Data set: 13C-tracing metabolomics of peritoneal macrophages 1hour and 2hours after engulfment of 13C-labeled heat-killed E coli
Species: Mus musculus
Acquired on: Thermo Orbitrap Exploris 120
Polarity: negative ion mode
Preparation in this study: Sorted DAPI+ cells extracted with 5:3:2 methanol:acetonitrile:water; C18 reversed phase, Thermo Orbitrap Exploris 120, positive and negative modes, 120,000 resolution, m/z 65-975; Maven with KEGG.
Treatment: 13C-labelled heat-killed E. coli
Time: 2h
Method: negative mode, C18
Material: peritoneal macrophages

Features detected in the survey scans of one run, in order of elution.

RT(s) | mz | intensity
271 | 93.021 | 1.2e5
271 | 112.986 | 4.3e5
271 | 127.001 | 3.7e5
271 | 136.892 | 3.0e5
271 | 156.895 | 4.4e5
272 | 126.965 | 4.6e5
272 | 96.970 | 1.2e5
272 | 83.025 | 2.8e5
273 | 159.894 | 4.6e5
273 | 136.892 | 2.9e5
273 | 114.934 | 1.5e5
273 | 93.021 | 1.2e5
274 | 127.001 | 3.7e5
274 | 112.986 | 4.5e5
274 | 114.934 | 1.5e5
274 | 161.022 | 9.4e4
275 | 118.927 | 8.3e4
275 | 126.965 | 4.5e5
275 | 83.025 | 2.7e5
275 | 160.893 | 4.9e5
277 | 84.991 | 9.6e4
278 | 141.017 | 3.8e5
278 | 68.014 | 1.4e5
278 | 109.041 | 6.2e4
278 | 83.025 | 2.6e5
278 | 98.025 | 7.3e4
278 | 161.894 | 2.8e5
278 | 136.892 | 2.5e5
278 | 94.981 | 1.3e5
279 | 126.965 | 4.3e5
279 | 117.929 | 3.3e5
279 | 160.893 | 4.6e5
279 | 159.894 | 4.5e5
279 | 156.895 | 4.0e5
279 | 158.893 | 2.6e5
280 | 93.021 | 1.2e5
280 | 89.024 | 1.0e5
281 | 141.017 | 3.8e5
281 | 93.021 | 1.1e5
281 | 114.934 | 1.4e5
281 | 160.893 | 4.7e5
281 | 136.892 | 2.4e5
282 | 96.970 | 1.1e5
282 | 121.030 | 6.3e4
282 | 89.024 | 9.8e4
282 | 112.986 | 4.3e5
282 | 158.893 | 2.5e5
282 | 68.014 | 1.4e5
282 | 132.923 | 1.1e5
283 | 80.917 | 3.8e5
283 | 136.892 | 2.6e5
283 | 84.991 | 8.9e4
283 | 141.017 | 3.6e5
284 | 159.894 | 4.4e5
284 | 161.894 | 2.8e5
285 | 78.919 | 3.8e5
286 | 141.017 | 3.9e5
286 | 96.970 | 1.0e5
286 | 158.893 | 2.5e5
286 | 112.986 | 4.3e5
286 | 80.917 | 3.8e5
286 | 114.934 | 1.4e5
287 | 117.929 | 3.1e5
287 | 83.025 | 3.1e5
287 | 109.041 | 7.2e4
288 | 156.895 | 3.8e5
288 | 161.894 | 2.6e5
288 | 118.927 | 8.0e4
288 | 132.923 | 1.0e5
289 | 126.965 | 4.7e5
289 | 136.892 | 1.7e5
289 | 160.893 | 4.2e5
289 | 187.010 | 1.1e5
289 | 159.894 | 4.2e5
289 | 114.934 | 1.4e5
289 | 112.986 | 4.4e5
290 | 136.892 | 2.8e5
290 | 147.959 | 6.8e4
290 | 158.893 | 2.4e5
291 | 159.894 | 4.1e5
291 | 160.893 | 4.2e5
291 | 141.017 | 3.8e5
291 | 80.917 | 3.8e5
291 | 78.919 | 3.6e5
291 | 114.934 | 1.3e5
292 | 98.025 | 8.7e4
292 | 78.919 | 3.9e5
292 | 141.017 | 3.5e5
292 | 117.929 | 3.0e5
293 | 156.895 | 3.5e5
293 | 68.014 | 1.6e5
293 | 188.972 | 8.6e4
293 | 98.025 | 7.6e4
293 | 109.041 | 6.1e4
293 | 187.010 | 1.1e5
294 | 112.986 | 4.5e5
294 | 93.021 | 1.2e5
294 | 136.892 | 2.2e5
294 | 94.981 | 1.0e5
294 | 159.894 | 3.9e5
